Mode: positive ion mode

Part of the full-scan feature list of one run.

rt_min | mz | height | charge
5.89 | 139.039 | 8.3e1 | -
5.89 | 775.137 | 7.7e1 | 1
5.89 | 121.030 | 5.2e1 | -
5.90 | 237.947 | 6.4e1 | -
5.91 | 158.005 | 2.6e1 | -
5.91 | 516.221 | 1.9e1 | -
5.93 | 689.155 | 5.4e1 | -
5.93 | 186.956 | 2.7e1 | -
5.94 | 527.120 | 3.7e1 | -
5.94 | 1472.464 | 2.7e1 | -
5.94 | 1569.285 | 1.4e1 | -
5.95 | 557.132 | 1.9e1 | -
5.98 | 685.130 | 3.0e1 | -
5.98 | 741.141 | 2.8e1 | -
6.00 | 158.000 | 3.3e1 | -
6.01 | 130.011 | 1.5e1 | -
6.05 | 631.115 | 6.8e1 | -
6.05 | 353.066 | 3.6e1 | -
6.05 | 154.991 | 1.5e1 | -
6.05 | 599.078 | 4.8e1 | -
6.05 | 727.147 | 2.9e1 | -
6.05 | 497.113 | 1.8e1 | -
6.07 | 660.150 | 7.9e1 | -
6.10 | 331.067 | 6.8e1 | -
6.10 | 527.118 | 5.1e1 | -
6.10 | 761.132 | 2.5e1 | -
6.11 | 672.137 | 4.9e1 | -
6.12 | 141.958 | 4.2e1 | -
6.12 | 829.213 | 3.5e1 | -
6.12 | 112.020 | 2.9e1 | -
6.13 | 207.062 | 2.3e1 | -
6.14 | 141.963 | 3.6e1 | -
6.14 | 110.020 | 2.2e1 | -
6.14 | 759.156 | 1.5e1 | -
6.16 | 211.130 | 1.6e1 | -
6.19 | 128.954 | 5.2e1 | -
6.22 | 823.286 | 3.0e1 | -
6.22 | 442.241 | 2.3e1 | -
6.23 | 342.294 | 5.2e1 | -
6.23 | 801.148 | 4.2e1 | -
6.24 | 115.078 | 2.9e1 | -
6.24 | 130.010 | 2.0e1 | -
6.24 | 115.974 | 1.8e1 | -
6.26 | 110.024 | 1.9e1 | -
6.28 | 509.106 | 7.6e1 | -
6.30 | 128.952 | 4.9e1 | -
6.30 | 158.002 | 3.7e1 | -
6.32 | 806.273 | 5.7e1 | -
6.33 | 112.022 | 1.7e1 | -
6.33 | 613.119 | 6.2e1 | 1
6.35 | 457.084 | 6.5e1 | -
6.35 | 102.019 | 2.0e1 | -
6.38 | 479.109 | 1.6e1 | -
6.39 | 874.092 | 6.9e1 | -
6.39 | 725.159 | 1.9e1 | -
6.40 | 810.209 | 8.4e1 | -
6.40 | 1539.315 | 6.3e1 | -
6.40 | 177.051 | 3.6e1 | -
6.40 | 821.134 | 2.4e1 | -
6.41 | 825.238 | 7.2e1 | -
6.41 | 832.080 | 5.1e1 | -
6.41 | 656.059 | 2.4e1 | -
6.41 | 659.058 | 2.2e1 | -
6.42 | 555.097 | 2.1e1 | -
6.42 | 100.512 | 1.5e1 | -
6.43 | 130.007 | 2.0e1 | -
6.44 | 195.135 | 3.4e1 | -
6.44 | 186.955 | 4.8e1 | -
6.46 | 729.131 | 6.7e1 | -
6.46 | 130.969 | 6.1e1 | -
6.47 | 639.119 | 1.5e1 | -
6.50 | 847.167 | 2.0e1 | -
6.53 | 169.978 | 1.4e1 | -
6.55 | 111.987 | 2.4e1 | -
6.56 | 141.964 | 4.6e1 | -
6.56 | 112.020 | 2.7e1 | -
6.56 | 130.012 | 2.0e1 | -
6.58 | 141.960 | 3.2e1 | -
6.58 | 171.989 | 1.6e1 | -
6.59 | 158.007 | 3.3e1 | -
6.60 | 130.970 | 6.6e1 | -
6.62 | 110.021 | 2.8e1 | -
6.65 | 171.991 | 1.4e1 | -
6.66 | 111.987 | 2.4e1 | -
6.66 | 1017.372 | 1.6e1 | -
6.66 | 102.019 | 2.1e1 | -
6.73 | 154.992 | 1.4e1 | -
6.74 | 169.974 | 1.7e1 | -
6.75 | 557.123 | 6.4e1 | -
6.75 | 141.961 | 4.7e1 | -
6.75 | 838.210 | 4.1e1 | -
6.75 | 843.171 | 3.6e1 | -
6.75 | 558.114 | 1.7e1 | -
6.76 | 159.965 | 1.5e1 | -
6.77 | 117.936 | 1.4e1 | -
6.77 | 171.990 | 1.4e1 | -
6.80 | 285.159 | 7.8e1 | -
6.80 | 110.023 | 2.2e1 | -
6.80 | 356.069 | 1.9e1 | -
6.82 | 102.018 | 1.5e1 | -
6.83 | 130.012 | 1.9e1 | -
6.90 | 128.954 | 6.1e1 | -
6.90 | 158.003 | 4.2e1 | -
6.92 | 115.970 | 1.7e1 | -
6.93 | 102.016 | 1.8e1 | -
6.94 | 112.018 | 3.6e1 | -
6.95 | 285.155 | 2.2e1 | -
6.96 | 112.962 | 1.7e1 | -
6.97 | 271.048 | 4.4e1 | -
6.97 | 141.959 | 3.3e1 | -
6.98 | 111.983 | 1.6e1 | -
7.00 | 616.248 | 2.4e1 | -
7.00 | 115.969 | 1.9e1 | -
7.01 | 631.104 | 3.2e1 | 1
7.03 | 111.989 | 1.5e1 | -
7.04 | 509.112 | 1.8e1 | -
7.04 | 100.514 | 1.6e1 | -
7.04 | 145.929 | 1.5e1 | -
7.06 | 840.163 | 1.6e1 | -
7.08 | 425.999 | 3.1e1 | -
7.08 | 685.058 | 2.4e1 | -
7.08 | 428.000 | 2.1e1 | -
7.08 | 110.019 | 1.7e1 | -
7.09 | 333.074 | 7.2e1 | -
7.09 | 330.059 | 5.7e1 | -
7.10 | 645.240 | 3.3e1 | -
7.11 | 529.124 | 7.1e1 | -
7.12 | 141.959 | 3.5e1 | -
7.15 | 107.091 | 2.3e1 | -
7.16 | 706.316 | 7.6e1 | -
7.16 | 133.103 | 7.4e1 | -
7.16 | 135.117 | 6.9e1 | -
7.16 | 594.235 | 5.9e1 | -
7.16 | 360.257 | 5.7e1 | -
7.16 | 719.310 | 5.0e1 | -
7.16 | 657.407 | 4.3e1 | -
7.16 | 267.052 | 4.2e1 | -
7.16 | 387.123 | 4.2e1 | -
7.16 | 693.295 | 3.0e1 | -
7.16 | 121.103 | 2.7e1 | -
7.16 | 125.098 | 2.4e1 | -
7.16 | 163.043 | 2.1e1 | -
7.17 | 374.272 | 7.6e1 | -
7.17 | 135.119 | 6.4e1 | -
7.17 | 307.081 | 4.8e1 | -
7.17 | 247.198 | 2.1e1 | -
7.17 | 382.129 | 1.9e1 | -
7.19 | 115.968 | 1.4e1 | -
7.22 | 113.966 | 6.0e1 | -
7.25 | 100.511 | 2.0e1 | -
7.26 | 115.971 | 1.5e1 | -
7.26 | 130.970 | 6.1e1 | -
7.27 | 112.020 | 2.9e1 | -
7.28 | 659.094 | 3.5e1 | -
7.28 | 112.964 | 1.6e1 | -
7.31 | 158.004 | 3.2e1 | -
7.31 | 154.989 | 1.8e1 | -
7.31 | 111.989 | 2.1e1 | -
7.31 | 114.974 | 1.5e1 | -
7.35 | 102.019 | 1.7e1 | -
7.37 | 169.979 | 1.5e1 | -
7.38 | 111.989 | 2.4e1 | -
7.40 | 110.023 | 2.1e1 | -
7.41 | 473.100 | 2.5e1 | -
7.41 | 110.019 | 2.3e1 | -
7.42 | 112.019 | 3.6e1 | -
7.45 | 130.010 | 1.8e1 | -
7.45 | 112.960 | 1.4e1 | -
7.48 | 102.018 | 1.6e1 | -
7.49 | 169.976 | 1.8e1 | -
7.52 | 238.059 | 4.8e1 | -
7.52 | 481.198 | 1.9e1 | -
7.53 | 251.116 | 3.3e1 | -
7.53 | 279.082 | 2.1e1 | -
7.53 | 105.075 | 1.7e1 | -
7.53 | 294.113 | 2.9e1 | -
7.54 | 154.987 | 2.1e1 | -
7.55 | 141.961 | 3.7e1 | -
7.59 | 179.138 | 4.9e1 | -
7.59 | 1109.441 | 3.2e1 | -
7.59 | 885.161 | 3.1e1 | -
7.59 | 727.329 | 3.0e1 | -
7.59 | 376.281 | 8.5e1 | -
7.59 | 710.345 | 8.1e1 | 1
7.59 | 135.118 | 7.8e1 | -
7.59 | 167.142 | 7.2e1 | -
7.59 | 596.252 | 7.2e1 | -
7.59 | 151.112 | 6.3e1 | -
7.59 | 362.272 | 5.6e1 | -
7.59 | 389.146 | 4.4e1 | -
7.59 | 1069.495 | 3.9e1 | -
7.59 | 597.265 | 3.9e1 | -
7.59 | 383.155 | 2.7e1 | -
7.59 | 111.083 | 2.5e1 | -
7.59 | 131.087 | 2.5e1 | -
7.60 | 171.099 | 6.1e1 | -
7.60 | 297.222 | 6.0e1 | -
7.60 | 125.100 | 3.6e1 | -
7.60 | 107.090 | 2.7e1 | -
7.60 | 725.336 | 2.6e1 | -
7.60 | 736.312 | 2.4e1 | -
7.60 | 308.078 | 2.4e1 | -
7.60 | 117.072 | 1.7e1 | -
7.60 | 780.239 | 1.6e1 | -
7.61 | 367.137 | 4.7e1 | -
7.61 | 736.326 | 3.2e1 | -
7.61 | 305.074 | 1.5e1 | -
7.62 | 612.245 | 7.8e1 | -
7.62 | 613.252 | 5.6e1 | -
7.62 | 365.169 | 2.0e1 | -
7.62 | 583.305 | 2.0e1 | -
7.64 | 323.065 | 3.2e1 | -
7.64 | 110.023 | 2.1e1 | -
7.64 | 128.958 | 3.4e1 | -
7.64 | 158.003 | 2.8e1 | -
7.64 | 112.019 | 2.7e1 | -
7.65 | 186.954 | 4.4e1 | -
7.65 | 128.954 | 4.2e1 | -
7.65 | 111.989 | 1.9e1 | -
7.68 | 719.316 | 1.9e1 | -
7.69 | 198.151 | 7.6e1 | -
7.69 | 121.103 | 5.8e1 | -
7.69 | 761.241 | 3.8e1 | -
7.70 | 480.206 | 8.6e1 | -
7.70 | 481.206 | 4.6e1 | -
7.70 | 268.072 | 4.0e1 | -
7.70 | 167.140 | 3.0e1 | -
7.70 | 107.089 | 2.7e1 | -
7.70 | 127.077 | 2.0e1 | -
7.70 | 747.233 | 1.9e1 | -
7.70 | 135.117 | 8.4e1 | -
7.70 | 105.073 | 6.4e1 | -
7.70 | 1463.526 | 3.6e1 | -
7.70 | 123.082 | 3.3e1 | -
7.70 | 504.179 | 2.7e1 | -
7.70 | 755.247 | 2.0e1 | -
7.70 | 536.111 | 1.8e1 | -
7.76 | 128.954 | 4.6e1 | -
7.76 | 111.987 | 2.3e1 | -
7.77 | 141.961 | 3.3e1 | -
7.77 | 130.009 | 1.8e1 | -
7.79 | 154.989 | 1.8e1 | -
7.81 | 112.018 | 3.6e1 | -
7.82 | 102.018 | 1.9e1 | -
7.83 | 139.987 | 2.2e1 | -
7.84 | 158.000 | 3.1e1 | -
7.86 | 115.968 | 1.9e1 | -
7.86 | 169.975 | 1.7e1 | -
7.87 | 110.022 | 2.7e1 | -
7.87 | 100.514 | 1.7e1 | -
7.88 | 186.953 | 4.7e1 | -
7.92 | 130.010 | 2.5e1 | -
7.93 | 139.985 | 1.6e1 | -
7.94 | 130.967 | 5.9e1 | -
7.96 | 128.954 | 5.1e1 | -
7.97 | 154.989 | 1.5e1 | -
7.97 | 241.879 | 1.5e1 | -
7.99 | 141.961 | 4.2e1 | 1
7.99 | 171.990 | 1.4e1 | -
8.00 | 139.990 | 1.9e1 | -
8.02 | 158.004 | 3.0e1 | -
8.07 | 557.129 | 4.1e1 | -
8.11 | 112.020 | 3.6e1 | -
8.11 | 102.019 | 1.9e1 | -
8.13 | 159.963 | 1.4e1 | -
8.13 | 186.957 | 3.9e1 | -
8.13 | 149.023 | 3.3e1 | -
8.14 | 130.011 | 2.4e1 | -
8.18 | 115.968 | 1.8e1 | -
8.19 | 128.954 | 6.2e1 | -
8.19 | 130.970 | 6.1e1 | -
8.19 | 184.972 | 1.8e1 | -
8.19 | 100.512 | 1.7e1 | -
8.20 | 141.960 | 4.3e1 | -
8.20 | 112.022 | 4.0e1 | -
8.20 | 154.988 | 1.6e1 | -
8.24 | 113.968 | 7.2e1 | -
8.24 | 158.002 | 3.8e1 | -
8.29 | 169.977 | 1.6e1 | -
8.29 | 102.015 | 1.4e1 | -
8.31 | 250.168 | 2.5e1 | -
8.32 | 186.955 | 5.0e1 | -
8.32 | 111.987 | 2.3e1 | -
8.33 | 228.191 | 6.5e1 | -
8.33 | 100.515 | 2.1e1 | -
8.34 | 143.041 | 1.5e1 | -
8.35 | 111.524 | 1.5e1 | -
8.36 | 115.970 | 2.2e1 | -
8.38 | 139.990 | 1.8e1 | -
8.41 | 141.962 | 4.8e1 | -
8.41 | 102.018 | 1.7e1 | -
8.43 | 158.003 | 3.5e1 | -
8.43 | 112.958 | 1.4e1 | -
8.48 | 169.979 | 1.6e1 | -
8.51 | 111.992 | 1.6e1 | -
8.52 | 113.060 | 1.8e1 | -
8.54 | 143.957 | 1.4e1 | -
8.55 | 115.967 | 2.5e1 | -
8.56 | 241.879 | 1.8e1 | -
8.58 | 169.974 | 1.4e1 | -
8.60 | 111.524 | 1.8e1 | -
8.60 | 432.211 | 1.7e1 | -
8.63 | 186.953 | 3.5e1 | -
8.63 | 100.513 | 1.8e1 | -
8.64 | 139.989 | 1.8e1 | -
8.66 | 154.991 | 1.5e1 | -
8.68 | 141.962 | 4.3e1 | -
8.68 | 111.522 | 1.7e1 | -
8.68 | 100.515 | 1.8e1 | -
8.70 | 130.013 | 1.9e1 | -
8.70 | 102.021 | 1.7e1 | -
8.75 | 274.258 | 2.3e1 | 1
8.76 | 158.003 | 3.7e1 | -
8.77 | 130.008 | 1.8e1 | -
8.80 | 143.961 | 1.7e1 | -
8.82 | 141.959 | 3.5e1 | -
8.82 | 112.965 | 1.4e1 | -
8.83 | 139.989 | 1.7e1 | -
8.83 | 111.525 | 1.6e1 | -
8.87 | 130.009 | 2.1e1 | -
8.88 | 112.961 | 1.8e1 | -
8.88 | 102.018 | 1.8e1 | -
8.90 | 288.280 | 2.6e1 | -
8.90 | 115.967 | 2.0e1 | -
8.90 | 145.935 | 1.8e1 | -
8.90 | 184.974 | 1.7e1 | -
8.90 | 113.968 | 6.1e1 | -
8.90 | 100.512 | 2.0e1 | -
8.92 | 141.964 | 4.5e1 | -
8.94 | 186.953 | 3.9e1 | -
8.96 | 102.020 | 1.4e1 | -
8.97 | 171.994 | 1.6e1 | -
8.98 | 184.980 | 2.0e1 | -
9.00 | 279.215 | 2.6e1 | -
9.00 | 143.960 | 1.7e1 | -
9.00 | 169.973 | 1.4e1 | -
9.01 | 130.969 | 5.6e1 | -
9.03 | 154.985 | 2.1e1 | -
9.04 | 110.025 | 2.5e1 | -
9.10 | 425.113 | 8.3e1 | 1
9.10 | 486.071 | 8.3e1 | -
9.10 | 826.198 | 6.1e1 | -
9.10 | 488.230 | 5.4e1 | -
9.10 | 827.202 | 5.2e1 | -
9.10 | 467.192 | 4.7e1 | -
9.10 | 489.076 | 3.8e1 | -
9.10 | 147.067 | 3.6e1 | -
9.10 | 440.064 | 2.3e1 | -
9.10 | 111.985 | 1.9e1 | -
9.10 | 129.057 | 1.8e1 | -
9.11 | 369.151 | 7.6e1 | -
9.11 | 281.094 | 7.5e1 | -
9.11 | 489.191 | 7.2e1 | -
9.11 | 366.017 | 3.1e1 | -
9.11 | 489.064 | 3.0e1 | -
9.11 | 122.067 | 1.5e1 | -
9.12 | 355.091 | 1.9e1 | -
9.12 | 182.975 | 1.6e1 | -
9.12 | 119.051 | 1.5e1 | -
9.12 | 147.061 | 2.7e1 | -
9.13 | 288.274 | 6.5e1 | -
9.13 | 792.325 | 2.2e1 | -
9.14 | 487.066 | 4.2e1 | -
9.15 | 127.040 | 1.7e1 | -
9.16 | 797.253 | 1.5e1 | -
9.17 | 102.020 | 1.8e1 | -
9.18 | 139.990 | 2.3e1 | -
9.18 | 111.988 | 1.8e1 | -
9.18 | 169.974 | 1.6e1 | -
9.19 | 186.952 | 4.1e1 | -
9.22 | 182.973 | 1.5e1 | -
9.24 | 277.169 | 2.8e1 | -
9.24 | 110.020 | 2.4e1 | -
9.26 | 128.954 | 5.2e1 | -
9.26 | 111.983 | 1.9e1 | -
9.28 | 113.966 | 5.3e1 | -
9.29 | 141.961 | 4.5e1 | -
9.29 | 130.009 | 2.3e1 | -
9.33 | 154.983 | 1.7e1 | -
9.34 | 186.957 | 4.5e1 | -
9.34 | 241.874 | 1.7e1 | -
9.34 | 159.964 | 1.5e1 | -
9.35 | 111.990 | 1.9e1 | -
9.36 | 139.991 | 2.6e1 | -
9.37 | 169.977 | 1.9e1 | -
9.37 | 130.013 | 1.5e1 | -
9.38 | 111.985 | 2.3e1 | -
9.40 | 141.962 | 4.4e1 | -
9.42 | 115.967 | 2.2e1 | -
9.43 | 128.952 | 4.3e1 | -
9.44 | 154.992 | 1.5e1 | -
9.45 | 154.988 | 2.1e1 | -
9.45 | 100.512 | 2.4e1 | -
9.45 | 130.015 | 1.6e1 | -
9.47 | 182.973 | 1.7e1 | -
9.50 | 186.957 | 4.6e1 | -
9.54 | 110.021 | 2.9e1 | -
9.56 | 115.970 | 2.0e1 | -
9.61 | 128.955 | 5.2e1 | -
9.62 | 111.523 | 1.5e1 | -
